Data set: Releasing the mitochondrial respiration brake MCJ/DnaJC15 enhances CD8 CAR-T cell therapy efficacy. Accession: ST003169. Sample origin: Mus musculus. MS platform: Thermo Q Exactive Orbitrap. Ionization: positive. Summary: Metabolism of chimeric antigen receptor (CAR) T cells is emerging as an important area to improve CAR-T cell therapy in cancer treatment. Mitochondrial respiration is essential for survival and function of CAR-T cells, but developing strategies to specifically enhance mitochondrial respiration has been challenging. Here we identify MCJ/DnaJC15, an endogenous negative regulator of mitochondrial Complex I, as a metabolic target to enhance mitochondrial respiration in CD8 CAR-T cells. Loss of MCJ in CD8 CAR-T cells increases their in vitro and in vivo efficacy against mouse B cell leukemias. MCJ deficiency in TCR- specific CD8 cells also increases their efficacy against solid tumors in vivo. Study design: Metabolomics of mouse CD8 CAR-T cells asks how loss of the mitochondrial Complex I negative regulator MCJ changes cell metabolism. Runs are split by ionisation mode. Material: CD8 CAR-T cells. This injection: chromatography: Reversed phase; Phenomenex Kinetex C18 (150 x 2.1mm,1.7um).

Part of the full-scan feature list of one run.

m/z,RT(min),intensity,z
101.035,3.60,4.9e4,-
74.096,3.61,1.0e6,-
698.542,3.62,6.2e4,-
636.446,3.62,5.0e4,3
99.055,3.62,4.8e5,-
83.061,3.62,4.4e5,-
563.432,3.63,8.4e4,-
621.771,3.63,5.7e4,3
84.286,3.63,2.5e5,-
654.516,3.63,7.8e4,1
607.095,3.64,7.1e4,1
563.933,3.64,5.0e4,-
592.420,3.65,8.3e4,3
202.078,3.65,9.7e5,-
85.076,3.65,5.8e5,1
99.056,3.65,4.7e5,-
124.087,3.65,4.5e5,1
83.061,3.65,4.4e5,-
87.092,3.65,2.6e5,-
111.092,3.65,1.4e5,-
97.076,3.65,1.3e5,-
101.071,3.65,8.6e4,-
122.071,3.65,7.3e4,-
95.061,3.65,6.1e4,-
608.747,3.65,4.8e4,1
607.430,3.66,7.1e4,-
594.072,3.66,5.7e4,-
610.489,3.66,6.0e4,1
577.744,3.67,8.7e4,3
579.396,3.67,6.4e4,3
564.721,3.67,5.3e4,1
202.078,3.68,9.7e5,-
565.055,3.69,6.8e4,-
84.286,3.69,2.4e5,-
563.069,3.69,1.1e5,3
548.394,3.70,9.9e4,-
550.045,3.70,6.7e4,-
549.062,3.71,4.7e4,-
110.020,3.72,5.8e5,-
550.380,3.72,6.4e4,3
533.718,3.72,9.5e4,3
548.728,3.73,9.5e4,-
541.419,3.73,6.3e4,2
813.574,3.73,5.4e4,2
90.977,3.73,3.8e5,-
792.063,3.73,7.0e4,-
124.087,3.74,3.6e5,-
535.370,3.74,7.9e4,3
519.405,3.74,4.7e4,-
110.522,3.75,9.6e4,-
69.045,3.75,3.7e5,-
750.012,3.75,6.8e4,2
521.029,3.75,5.6e4,-
772.025,3.75,5.4e4,2
110.020,3.76,1.1e6,-
88.076,3.76,5.5e5,-
126.103,3.76,2.3e5,-
112.087,3.76,1.6e5,-
849.041,3.76,1.1e5,-
747.534,3.76,1.1e5,2
882.532,3.76,1.0e5,2
167.129,3.76,8.8e4,-
165.113,3.76,7.8e4,-
169.145,3.76,6.9e4,-
824.541,3.76,6.6e4,-
506.019,3.76,6.5e4,-
138.103,3.76,6.3e4,-
727.999,3.76,6.3e4,-
818.567,3.76,6.1e4,-
84.286,3.77,1.2e6,-
781.053,3.77,9.4e5,1
158.964,3.77,9.0e5,-
362.926,3.77,8.6e5,-
430.914,3.77,7.5e5,-
744.555,3.77,6.2e5,1
769.562,3.77,6.1e5,2
754.536,3.77,5.9e5,1
294.939,3.77,5.5e5,-
498.901,3.77,4.5e5,-
752.559,3.77,4.0e5,1
793.560,3.77,3.6e5,2
136.062,3.77,3.2e5,-
162.907,3.77,3.1e5,-
756.554,3.77,2.8e5,1
916.527,3.77,2.7e5,1
252.876,3.77,2.5e5,-
767.543,3.77,2.4e5,2
326.877,3.77,2.2e5,-
216.923,3.77,2.2e5,-
830.570,3.77,1.9e5,1
766.538,3.77,1.8e5,-
874.555,3.77,1.7e5,1
368.425,3.77,1.7e5,1
86.840,3.77,1.6e5,-
243.942,3.77,1.5e5,-
120.102,3.77,1.4e5,-
805.557,3.77,1.3e5,2
788.559,3.77,1.3e5,-
836.541,3.77,1.2e5,-
813.685,3.77,1.2e5,1
